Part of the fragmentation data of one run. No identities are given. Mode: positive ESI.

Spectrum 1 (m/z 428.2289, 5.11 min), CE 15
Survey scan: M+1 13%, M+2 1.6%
MZ | Intensity [%]
----- | -----
288.3078 | 100
316.7318 | 88
149.0207 | 75
289.0786 | 75
134.1084 | 73
302.8069 | 73
255.9802 | 72
423.3062 | 72
252.1677 | 68
428.2290 | 63
251.1296 | 60
121.0634 | 58
202.0657 | 57
251.1652 | 55
214.0363 | 52
136.0877 | 50
205.0876 | 50
324.8344 | 48
416.0569 | 47
137.0972 | 43
261.9666 | 43
289.8583 | 43

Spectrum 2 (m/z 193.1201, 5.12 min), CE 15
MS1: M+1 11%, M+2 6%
MZ | Intensity [%]
----- | -----
107.0485 | 100
182.9362 | 63
107.0522 | 62
120.9746 | 60
152.0584 | 54
135.9828 | 50
137.0611 | 50
148.0094 | 37
135.0408 | 32

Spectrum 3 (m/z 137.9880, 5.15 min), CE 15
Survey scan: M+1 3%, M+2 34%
MZ | Intensity [%]
----- | -----
114.1623 | 100
110.0687 | 88

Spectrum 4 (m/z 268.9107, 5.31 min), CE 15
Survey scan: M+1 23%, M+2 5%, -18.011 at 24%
MZ | Intensity [%]
----- | -----
194.8645 | 100
142.9600 | 76
133.0636 | 57
168.9181 | 57
162.0980 | 50
148.9282 | 46
210.0901 | 43
105.0038 | 41
143.0354 | 41
164.9258 | 37
130.0730 | 35
132.0860 | 35
116.0593 | 33
132.9039 | 33
144.9421 | 33
210.8841 | 33
232.8600 | 33
124.8779 | 30
166.9393 | 30
197.1333 | 30
208.8887 | 30
234.0410 | 30

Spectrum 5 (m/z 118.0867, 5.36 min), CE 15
MZ | Intensity [%]
----- | -----
118.0665 | 100

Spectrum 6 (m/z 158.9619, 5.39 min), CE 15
MZ | Intensity [%]
----- | -----
133.0680 | 100
116.9645 | 79
141.0711 | 79

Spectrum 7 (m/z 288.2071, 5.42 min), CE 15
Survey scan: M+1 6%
MZ | Intensity [%]
----- | -----
144.1021 | 100
228.1260 | 46
227.1326 | 45
226.8644 | 36
183.8783 | 31
130.0782 | 30
128.8743 | 26
214.0308 | 22
240.0741 | 20
173.0053 | 18
174.0142 | 17
125.0971 | 17
132.8891 | 17
229.1799 | 17
101.1131 | 16
197.1305 | 16
230.9872 | 16
146.1095 | 15
165.0724 | 15
171.0812 | 15
146.0782 | 14
162.8836 | 14

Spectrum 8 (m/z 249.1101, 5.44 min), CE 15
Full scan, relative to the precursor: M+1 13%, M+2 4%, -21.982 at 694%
MZ | Intensity [%]
----- | -----
149.9075 | 100
132.9039 | 67
132.0074 | 52
150.9129 | 20
167.9193 | 19
190.9361 | 12
189.1263 | 11
133.9124 | 11
151.9133 | 11
121.0303 | 10
128.0625 | 9
208.9443 | 9
131.9165 | 8
198.0466 | 8
151.9259 | 8
195.1145 | 8
231.0828 | 8
185.9310 | 7
190.9311 | 7
131.0723 | 7
134.9113 | 6
125.0711 | 6

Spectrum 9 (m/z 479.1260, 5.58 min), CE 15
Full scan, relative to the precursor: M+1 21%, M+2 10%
MZ | Intensity [%]
----- | -----
303.0912 | 100
479.1233 | 27
153.0244 | 24
304.0906 | 24
257.1524 | 17
302.9930 | 12
255.0671 | 11
187.1504 | 10
424.0536 | 10
304.1545 | 9
331.8262 | 9
392.4195 | 9
259.0969 | 9
202.0066 | 8
269.0185 | 8
341.1874 | 7
289.0960 | 7
387.1284 | 7
392.9035 | 7
302.8409 | 7
342.6871 | 7
218.0191 | 6

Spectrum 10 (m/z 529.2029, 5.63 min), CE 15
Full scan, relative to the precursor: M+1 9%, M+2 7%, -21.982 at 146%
MZ | Intensity [%]
----- | -----
434.1370 | 100
212.0116 | 88
365.2829 | 85
297.9886 | 77
360.9931 | 77
434.7573 | 75
354.0535 | 71
279.1142 | 69
282.8538 | 69
355.0591 | 67
129.1016 | 65
311.0925 | 65
355.1171 | 65
373.2018 | 65
287.1316 | 62
338.1184 | 62
444.9308 | 60
117.0152 | 56
145.8586 | 56
394.1579 | 56
254.1955 | 54
255.1123 | 52

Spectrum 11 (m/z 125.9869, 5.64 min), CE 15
MZ | Intensity [%]
----- | -----
108.0656 | 100

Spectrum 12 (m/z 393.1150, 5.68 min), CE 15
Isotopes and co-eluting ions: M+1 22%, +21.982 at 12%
MZ | Intensity [%]
----- | -----
217.0822 | 100
379.6681 | 62
384.2185 | 60
207.0163 | 55
159.0188 | 48
219.0636 | 43
337.0734 | 43
183.1131 | 42
247.2343 | 42
133.9757 | 41
391.2137 | 41
286.8696 | 40
345.6852 | 38
250.7227 | 37
271.2038 | 35
283.1630 | 35
222.2650 | 33
276.2326 | 33
207.1027 | 32
260.9251 | 32
307.3686 | 32
308.0471 | 32

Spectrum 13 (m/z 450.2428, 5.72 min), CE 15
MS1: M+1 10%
MZ | Intensity [%]
----- | -----
277.1427 | 100
233.0806 | 93
275.1620 | 60
165.0003 | 48
327.1302 | 48
351.7558 | 48
216.9955 | 47
237.0989 | 47
364.0034 | 47
133.1023 | 45
431.2943 | 45
433.1443 | 45
193.0959 | 45
232.0214 | 43
404.8745 | 43
434.1516 | 41
130.0705 | 40
252.8656 | 40
258.1468 | 40
427.1987 | 40
183.0326 | 38
202.8413 | 38

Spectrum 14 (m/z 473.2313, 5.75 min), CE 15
MZ | Intensity [%]
----- | -----
180.1044 | 100
120.0803 | 78
473.2348 | 64
251.1262 | 54
121.1040 | 50
134.9734 | 50
437.0517 | 49
245.1680 | 48
323.0746 | 45
302.8859 | 44
261.0197 | 41
473.2247 | 38
467.1100 | 37
468.7666 | 37
289.0102 | 36
299.1792 | 36
301.0961 | 35
144.1014 | 33
272.2479 | 33
139.1145 | 32
242.1370 | 31
245.8533 | 31

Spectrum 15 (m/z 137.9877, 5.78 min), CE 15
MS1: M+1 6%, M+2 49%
MZ | Intensity [%]
----- | -----
115.0558 | 100

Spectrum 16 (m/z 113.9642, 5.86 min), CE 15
MZ | Intensity [%]
----- | -----
111.7541 | 100

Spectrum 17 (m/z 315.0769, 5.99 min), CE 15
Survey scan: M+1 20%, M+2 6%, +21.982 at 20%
MZ | Intensity [%]
----- | -----
131.0861 | 100
185.0999 | 79
161.1316 | 74
145.0987 | 70
186.1381 | 68
132.0893 | 58
154.0738 | 58
105.0688 | 57
134.9890 | 57
300.2916 | 57
209.1319 | 56
239.0696 | 56
288.1851 | 55
172.1187 | 54
234.1295 | 51
137.0616 | 49
132.0226 | 48
187.0877 | 48
192.9985 | 46
143.0903 | 46
166.0735 | 45
173.0628 | 44

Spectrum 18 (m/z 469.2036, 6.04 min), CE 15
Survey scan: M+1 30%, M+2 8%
MZ | Intensity [%]
----- | -----
293.1725 | 100
345.1807 | 34
294.1771 | 15
296.1239 | 10
165.0911 | 9
149.0954 | 6
297.1407 | 6
295.1937 | 5
286.1626 | 5
271.1471 | 5
427.1824 | 5
181.0579 | 4
192.1086 | 4
439.2847 | 4
243.1415 | 4
346.1877 | 4
245.0315 | 4
319.2079 | 4
464.4256 | 4
109.0663 | 4
465.1803 | 4
155.0483 | 3

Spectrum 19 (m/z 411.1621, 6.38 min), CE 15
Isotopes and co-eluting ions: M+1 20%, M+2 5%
MZ | Intensity [%]
----- | -----
107.0851 | 100
129.0679 | 94
253.1967 | 71
337.2578 | 69
182.1056 | 62
106.0732 | 60
350.3569 | 57
105.0719 | 53
147.1165 | 53
219.1545 | 53
235.1270 | 50
170.0685 | 47
193.0747 | 47
246.0193 | 46
391.0143 | 46
189.1305 | 45
278.0038 | 45
143.0881 | 43
192.0133 | 42
181.1003 | 41
238.1428 | 40
219.0995 | 39

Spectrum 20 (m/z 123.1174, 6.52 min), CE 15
MZ | Intensity [%]
----- | -----
123.0910 | 100

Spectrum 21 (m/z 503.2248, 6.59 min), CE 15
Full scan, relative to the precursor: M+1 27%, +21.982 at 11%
MZ | Intensity [%]
----- | -----
329.1360 | 100
331.1142 | 21
330.1385 | 21
327.1903 | 15
329.2093 | 13
331.2250 | 10
490.9926 | 8
503.2291 | 8
487.2482 | 7
331.1828 | 6
165.1158 | 6
419.1036 | 6
330.1287 | 6
106.0378 | 5
175.0405 | 5
241.1936 | 5
199.0218 | 5
314.9870 | 5
133.0656 | 5
258.0696 | 4
354.8625 | 4
383.9293 | 4

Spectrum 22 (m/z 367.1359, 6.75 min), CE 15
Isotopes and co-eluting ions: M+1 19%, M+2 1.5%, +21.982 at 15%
MZ | Intensity [%]
----- | -----
357.9309 | 100
104.1311 | 98
175.1910 | 72
209.0061 | 68
127.0732 | 61
321.7087 | 57
353.2498 | 56
239.8825 | 54
278.2229 | 53
273.9668 | 52
339.1865 | 52
213.1642 | 51
266.7511 | 51
143.0851 | 50
352.9287 | 47
191.1065 | 46
291.1654 | 46
318.0970 | 46
347.1581 | 46
129.9458 | 44
333.9039 | 42
185.1347 | 41

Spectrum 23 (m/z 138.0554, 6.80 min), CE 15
MZ | Intensity [%]
----- | -----
115.0522 | 100

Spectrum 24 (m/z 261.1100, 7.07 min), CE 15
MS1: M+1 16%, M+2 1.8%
MZ | Intensity [%]
----- | -----
147.0128 | 100
133.9141 | 81
141.0116 | 54
149.0977 | 53
162.0703 | 52
220.0772 | 52
105.0688 | 48
245.1606 | 44
150.1010 | 42
223.1302 | 41
220.1565 | 38
134.9091 | 37
137.0997 | 37
141.9919 | 35
132.9063 | 33
191.0755 | 32
191.1088 | 32
180.9009 | 31
169.0355 | 30
209.1354 | 30
171.0847 | 29
128.9537 | 28

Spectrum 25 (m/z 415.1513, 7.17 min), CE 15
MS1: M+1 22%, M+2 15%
MZ | Intensity [%]
----- | -----
241.1165 | 100
159.1166 | 92
248.2829 | 77
243.1716 | 63
206.2321 | 58
223.2512 | 49
188.1476 | 48
397.3079 | 47
229.1034 | 44
371.2411 | 38
133.1018 | 37
372.4600 | 37
408.8969 | 36
166.9982 | 35
330.3306 | 35
310.7637 | 34
385.3708 | 34
403.2133 | 34
130.8479 | 33
275.9689 | 33
309.6617 | 33
107.8989 | 32

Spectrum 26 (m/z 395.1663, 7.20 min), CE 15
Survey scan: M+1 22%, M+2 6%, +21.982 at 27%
MZ | Intensity [%]
----- | -----
213.1617 | 100
147.0792 | 83
105.0710 | 72
160.0510 | 72
239.7899 | 72
237.1369 | 70
314.8056 | 69
173.0972 | 63
205.1214 | 59
105.0047 | 57
119.0884 | 56
252.1801 | 56
134.1068 | 54
149.0569 | 52
241.0823 | 52
173.1374 | 50
357.1639 | 48
229.0867 | 44
238.2636 | 44
133.0987 | 44
123.9939 | 43
323.1108 | 43

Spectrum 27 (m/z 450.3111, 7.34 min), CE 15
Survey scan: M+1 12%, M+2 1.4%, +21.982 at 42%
MZ | Intensity [%]
----- | -----
252.2335 | 100
356.2687 | 86
203.1706 | 81
223.0813 | 60
115.0756 | 51
145.1026 | 49
408.4374 | 40
148.1218 | 38
259.1739 | 38
126.9708 | 36
311.1694 | 36
185.1316 | 32
185.8685 | 32
184.8873 | 30
124.9717 | 29
138.9843 | 29
371.1635 | 29
238.0513 | 28
339.2600 | 28
168.0465 | 27
175.0135 | 26
305.1856 | 26

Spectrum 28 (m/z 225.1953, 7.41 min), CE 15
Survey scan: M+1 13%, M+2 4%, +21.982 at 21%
MZ | Intensity [%]
----- | -----
156.0879 | 100
195.0992 | 89
115.0563 | 83
119.0734 | 55
122.0276 | 53
141.0714 | 53
208.0302 | 45
137.0750 | 40
145.0999 | 40
119.0608 | 36
146.0974 | 34
184.0998 | 34
207.1414 | 34
200.1534 | 32
100.9583 | 30
189.0251 | 30
195.1190 | 30

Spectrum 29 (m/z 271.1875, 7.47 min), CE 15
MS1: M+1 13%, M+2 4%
MZ | Intensity [%]
----- | -----
105.0712 | 100
229.1612 | 70
115.0540 | 61
106.0740 | 58
127.0084 | 49
190.0585 | 46
191.9126 | 44
167.0874 | 40
271.1888 | 40
146.1071 | 38
197.0824 | 38
160.1230 | 36
161.1312 | 36
149.1342 | 32
138.8761 | 31
202.1675 | 31
173.1288 | 30
169.9261 | 28
237.1046 | 28
243.2045 | 28
117.0699 | 27
159.1193 | 27

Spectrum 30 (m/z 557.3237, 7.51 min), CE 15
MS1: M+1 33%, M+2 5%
MZ | Intensity [%]
----- | -----
438.2967 | 100
439.2992 | 42
142.9375 | 40
557.3254 | 39
439.3082 | 33
557.3155 | 31
513.0738 | 25
107.0865 | 24
515.3080 | 24
282.7171 | 23
376.3423 | 22
457.8309 | 22
432.0492 | 21
456.7233 | 21
172.1104 | 18
185.1316 | 18
187.0369 | 18
460.2762 | 17
438.3092 | 16
424.9609 | 15
122.9593 | 15
293.0068 | 15

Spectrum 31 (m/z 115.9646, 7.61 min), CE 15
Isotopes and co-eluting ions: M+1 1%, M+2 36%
MZ | Intensity [%]
----- | -----
103.2784 | 100
100.8596 | 52

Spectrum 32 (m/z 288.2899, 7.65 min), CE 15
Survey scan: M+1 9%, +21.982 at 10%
MZ | Intensity [%]
----- | -----
288.2941 | 100
227.1459 | 78
286.1981 | 53
100.9595 | 48
135.0780 | 43
186.0698 | 41
121.1018 | 40
198.9032 | 34
106.0891 | 34
217.8043 | 33
114.9820 | 32
155.0859 | 31
129.0645 | 29
207.1740 | 28
116.9665 | 26
131.0385 | 26
146.1079 | 26
152.0827 | 26
272.1158 | 26

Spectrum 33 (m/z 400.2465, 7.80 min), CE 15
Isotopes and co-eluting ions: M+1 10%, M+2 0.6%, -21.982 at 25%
MZ | Intensity [%]
----- | -----
400.2454 | 100
140.9600 | 19
304.8540 | 17
161.0954 | 15
112.0165 | 13
204.1401 | 13
362.7493 | 13
253.1511 | 12
173.1319 | 11
200.1547 | 11
246.8582 | 10
367.4245 | 10
231.1161 | 9
140.0662 | 9
107.0853 | 8
286.0891 | 8
377.1762 | 8
103.0564 | 8
112.1406 | 8
374.7368 | 8
219.1755 | 7
256.7436 | 7

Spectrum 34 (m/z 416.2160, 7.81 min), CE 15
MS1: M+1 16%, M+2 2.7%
MZ | Intensity [%]
----- | -----
299.2792 | 100
381.3068 | 87
231.1058 | 80
182.8276 | 76
341.1036 | 61
355.1211 | 54
268.0805 | 50
289.1726 | 50
304.8259 | 48
376.1348 | 48
317.8010 | 43
361.2332 | 43
166.9789 | 43
212.1597 | 39
373.1483 | 39
149.0913 | 37
309.0894 | 35
225.1650 | 33
320.7996 | 33
374.1982 | 30

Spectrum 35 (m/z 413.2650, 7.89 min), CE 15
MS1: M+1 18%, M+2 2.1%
MZ | Intensity [%]
----- | -----
215.1822 | 100
141.0036 | 84
301.1350 | 83
321.8985 | 81
109.0673 | 74
186.9173 | 74
232.0933 | 67
311.2791 | 53
247.8455 | 44
204.9137 | 42
319.2383 | 42
301.1434 | 42
164.1141 | 37
236.0965 | 37
375.1712 | 33

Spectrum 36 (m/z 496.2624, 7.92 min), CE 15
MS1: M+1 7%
MZ | Intensity [%]
----- | -----
291.3612 | 100
496.2677 | 30
242.9396 | 17
245.8499 | 16
496.2599 | 15
167.0693 | 15
349.9186 | 14
420.8424 | 13
378.0914 | 12
478.9318 | 12
197.0428 | 11
325.3286 | 11
380.7565 | 11
418.7309 | 10
466.2072 | 10
404.2389 | 10
477.1423 | 9
367.3117 | 9
406.2495 | 9
163.0742 | 8
283.2846 | 8
378.1212 | 8

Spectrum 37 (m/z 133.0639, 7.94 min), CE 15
MZ | Intensity [%]
----- | -----
117.9593 | 100
103.0280 | 43

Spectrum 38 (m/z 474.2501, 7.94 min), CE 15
MZ | Intensity [%]
----- | -----
474.2470 | 100
222.0149 | 31
369.4424 | 29
336.7421 | 26
297.1404 | 25
356.7577 | 22
196.0760 | 20
231.1261 | 20
330.2952 | 20
184.8881 | 19
200.8621 | 19
404.1781 | 18
216.0311 | 17
251.7141 | 17
333.2029 | 17
435.1582 | 17
280.7825 | 16
298.1221 | 15
262.1683 | 14
185.8869 | 13

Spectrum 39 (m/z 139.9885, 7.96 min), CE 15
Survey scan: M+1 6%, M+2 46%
MZ | Intensity [%]
----- | -----
127.0936 | 100
132.9174 | 97
127.0370 | 71
101.9435 | 62
100.9592 | 60
100.9553 | 53
122.8843 | 53
113.9989 | 50
127.0658 | 41

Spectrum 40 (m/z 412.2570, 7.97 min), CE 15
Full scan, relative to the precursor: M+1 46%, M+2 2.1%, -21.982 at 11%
MZ | Intensity [%]
----- | -----
412.2572 | 100
382.0488 | 19
406.4935 | 13
253.0954 | 12
184.8822 | 11
322.2148 | 11
314.7655 | 10
222.9041 | 10
302.1341 | 10
407.4495 | 9
142.1066 | 7
129.1000 | 7
140.9905 | 7
192.9709 | 7
198.9370 | 7
140.9557 | 7
229.1103 | 6
289.1088 | 6
227.1386 | 6
306.7774 | 6
325.2704 | 6
365.9684 | 6

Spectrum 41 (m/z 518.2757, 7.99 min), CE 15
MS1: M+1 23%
MZ | Intensity [%]
----- | -----
184.8904 | 100
475.1422 | 97
268.8480 | 76
443.2945 | 41
498.0092 | 41
343.2247 | 39
210.0891 | 37
217.1821 | 37
302.1353 | 36
503.8148 | 34
345.2406 | 32
474.1501 | 32
336.8029 | 29
415.1446 | 29
418.2184 | 29
117.9123 | 27
396.2396 | 27
447.9366 | 27
168.9229 | 25
219.0683 | 25
474.3050 | 25
481.1320 | 25

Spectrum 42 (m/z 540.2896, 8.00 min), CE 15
MZ | Intensity [%]
----- | -----
270.8327 | 100
524.9692 | 31
389.8145 | 23
373.3865 | 22
406.7649 | 18
224.8268 | 17
185.1405 | 14
471.1649 | 14
452.8165 | 13
149.0984 | 13
269.3130 | 13
273.8004 | 12
184.8859 | 11
254.1796 | 11
200.8640 | 10
521.0906 | 9
381.7601 | 9
289.1404 | 8
360.1156 | 8

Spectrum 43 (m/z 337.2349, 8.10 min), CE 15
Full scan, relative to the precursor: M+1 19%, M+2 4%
MZ | Intensity [%]
----- | -----
337.2331 | 100
105.0695 | 20
169.1241 | 18
179.0305 | 17
227.1167 | 16
134.0639 | 15
275.2159 | 14
209.0705 | 12
230.9434 | 12
241.1097 | 11
178.0126 | 11
283.7284 | 11
321.1853 | 11
200.0235 | 11
247.7547 | 11
272.1481 | 11
176.8963 | 10
255.2312 | 10
239.8923 | 10
127.9027 | 9
232.0251 | 9
236.0364 | 9

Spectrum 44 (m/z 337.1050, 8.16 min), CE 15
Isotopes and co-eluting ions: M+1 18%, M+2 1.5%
MZ | Intensity [%]
----- | -----
337.1063 | 100
175.9962 | 69
315.2503 | 62
335.3431 | 62
312.8250 | 59
238.1301 | 57
311.2394 | 55
152.9431 | 47
303.0883 | 43
108.1210 | 42
307.0996 | 42
150.0053 | 38
303.1128 | 38
266.2911 | 35
304.6698 | 35
216.8331 | 33
200.8636 | 32
331.1094 | 32
153.0783 | 32
101.9133 | 30
172.8243 | 30
247.0508 | 30

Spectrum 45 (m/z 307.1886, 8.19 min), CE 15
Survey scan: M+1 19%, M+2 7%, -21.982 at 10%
MZ | Intensity [%]
----- | -----
123.1024 | 100
279.2768 | 100
140.8937 | 88
152.0624 | 88
179.0905 | 88
211.0961 | 88
113.0794 | 73
231.1497 | 73
106.0607 | 65
210.8720 | 65
292.9721 | 58
184.9371 | 54

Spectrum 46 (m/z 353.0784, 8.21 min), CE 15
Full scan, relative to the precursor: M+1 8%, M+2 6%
MZ | Intensity [%]
----- | -----
193.1040 | 100
189.1136 | 86
195.0129 | 74
136.8798 | 65
318.0506 | 63
184.8904 | 57
280.0480 | 57
166.1243 | 54
178.0791 | 54
339.1439 | 54
133.1040 | 50
278.1028 | 49
322.1576 | 49
148.9865 | 46
171.8601 | 46
158.8931 | 43
181.0715 | 43
334.2194 | 43

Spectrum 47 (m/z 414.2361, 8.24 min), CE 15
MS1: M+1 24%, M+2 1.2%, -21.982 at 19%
MZ | Intensity [%]
----- | -----
414.2359 | 100
396.2258 | 23
397.2287 | 6
329.1720 | 5
246.1143 | 1
223.1162 | 1
335.3777 | 1
272.0977 | 1
330.1745 | 1
398.2281 | 1
408.8170 | 1
124.8918 | 1
308.2867 | 1
199.0005 | 1
242.0201 | 1
376.1647 | 1
213.1654 | 1

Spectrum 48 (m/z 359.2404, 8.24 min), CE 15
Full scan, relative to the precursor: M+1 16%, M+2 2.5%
MZ | Intensity [%]
----- | -----
359.2403 | 100
338.3820 | 3
354.4383 | 1
137.0559 | 1
269.2458 | 1
338.0058 | 1
332.9084 | 1
169.8662 | 1
297.3087 | 1

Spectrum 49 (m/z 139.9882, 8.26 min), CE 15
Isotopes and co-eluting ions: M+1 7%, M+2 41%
MZ | Intensity [%]
----- | -----
107.5984 | 100
123.0542 | 44

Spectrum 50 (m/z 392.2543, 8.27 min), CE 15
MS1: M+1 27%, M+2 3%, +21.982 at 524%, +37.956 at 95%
MZ | Intensity [%]
----- | -----
149.0240 | 100
106.0480 | 68
202.0478 | 68
359.6763 | 67
305.3300 | 61
150.0269 | 58
145.1896 | 45
263.0726 | 44
245.1617 | 39
323.7841 | 35
156.0832 | 26
288.1942 | 26
372.0954 | 26
214.8325 | 25

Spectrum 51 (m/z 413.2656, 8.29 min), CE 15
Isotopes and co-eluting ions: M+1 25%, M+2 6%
MZ | Intensity [%]
----- | -----
357.7092 | 100
140.0172 | 87
322.7887 | 79
336.7698 | 66
249.1953 | 57
351.1746 | 54
379.1602 | 54
216.8696 | 53
277.0014 | 53
329.1715 | 53
199.1170 | 50
344.9198 | 50
322.0816 | 49
344.3477 | 49
349.2273 | 49
351.0432 | 49
355.2982 | 49
389.1005 | 49
216.7565 | 47
278.1152 | 47
387.9978 | 47
182.9907 | 46

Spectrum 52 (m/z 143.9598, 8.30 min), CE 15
MZ | Intensity [%]
----- | -----
104.5032 | 100
132.9960 | 100

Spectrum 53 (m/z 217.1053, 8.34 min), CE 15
MZ | Intensity [%]
----- | -----
143.0746 | 100
128.0613 | 89
133.9302 | 79
128.0665 | 61

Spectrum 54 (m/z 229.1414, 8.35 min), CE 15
MZ | Intensity [%]
----- | -----
229.1409 | 100
121.0773 | 49
183.1064 | 49
130.0456 | 33
104.9663 | 32
189.0847 | 31
213.1430 | 31
134.0886 | 28
146.9408 | 25
105.0203 | 19

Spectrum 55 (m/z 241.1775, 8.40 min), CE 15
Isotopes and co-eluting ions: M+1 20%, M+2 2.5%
MZ | Intensity [%]
----- | -----
216.1247 | 100
141.0716 | 97
213.1417 | 63
141.0482 | 58
116.9602 | 47
131.9529 | 37

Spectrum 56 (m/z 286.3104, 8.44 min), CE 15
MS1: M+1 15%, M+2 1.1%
MZ | Intensity [%]
----- | -----
268.2929 | 100
166.1411 | 72
174.8590 | 67
203.1180 | 65
116.0004 | 60
129.1102 | 60
176.1007 | 58
168.0562 | 53
146.1021 | 49
216.1977 | 49
272.2744 | 47
170.9930 | 44
205.8542 | 44
169.1009 | 42
187.0773 | 37
266.7942 | 35
269.3073 | 35
181.1010 | 33
221.1927 | 33

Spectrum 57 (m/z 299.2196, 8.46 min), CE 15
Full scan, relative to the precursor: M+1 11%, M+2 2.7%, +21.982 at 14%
MZ | Intensity [%]
----- | -----
217.0667 | 100
141.0715 | 65
155.8681 | 44
157.0627 | 44
107.0631 | 40
229.1636 | 37
203.1826 | 32
174.8819 | 32
149.0737 | 29
215.8953 | 29
136.8786 | 27

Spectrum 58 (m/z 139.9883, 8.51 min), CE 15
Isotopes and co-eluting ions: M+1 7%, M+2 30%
MZ | Intensity [%]
----- | -----
133.8286 | 100
119.8508 | 76
123.1365 | 68
129.0430 | 66
118.0725 | 61
115.0759 | 51
117.1363 | 51
117.9391 | 51
110.9657 | 46
108.0714 | 39
133.0985 | 37

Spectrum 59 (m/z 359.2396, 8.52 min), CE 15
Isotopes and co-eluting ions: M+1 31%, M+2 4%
MZ | Intensity [%]
----- | -----
359.2395 | 100
321.2663 | 13
229.1383 | 9
266.1035 | 8
210.8464 | 6
188.0336 | 5
273.9999 | 5
324.8940 | 5
107.0866 | 4
302.0073 | 4
146.9610 | 4
227.2243 | 4
279.8970 | 4
157.0664 | 3
333.9963 | 3

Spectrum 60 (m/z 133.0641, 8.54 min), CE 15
MZ | Intensity [%]
----- | -----
126.9606 | 100
117.9609 | 75
102.9566 | 57

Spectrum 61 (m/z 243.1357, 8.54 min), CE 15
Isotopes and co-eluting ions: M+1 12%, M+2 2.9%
MZ | Intensity [%]
----- | -----
145.0916 | 100
124.0841 | 88
187.0743 | 76
231.0956 | 62
161.0810 | 56
135.0883 | 46
194.1112 | 44

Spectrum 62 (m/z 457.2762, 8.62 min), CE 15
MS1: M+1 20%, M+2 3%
MZ | Intensity [%]
----- | -----
457.2760 | 100
313.1632 | 1

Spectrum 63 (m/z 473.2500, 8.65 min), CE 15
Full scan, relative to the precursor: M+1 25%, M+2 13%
MZ | Intensity [%]
----- | -----
288.7876 | 100
213.0888 | 70
357.1502 | 62
371.2310 | 58
336.8376 | 56
128.9547 | 52
342.3188 | 50
251.0500 | 48
436.1255 | 48
302.7983 | 44
376.7903 | 40
184.8867 | 36
319.2443 | 36
428.2769 | 36
358.7703 | 34
155.9936 | 32
456.3258 | 32
158.0328 | 30
193.0727 | 30
284.9619 | 28
452.4534 | 28

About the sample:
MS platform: Waters SYNAPT G2-S
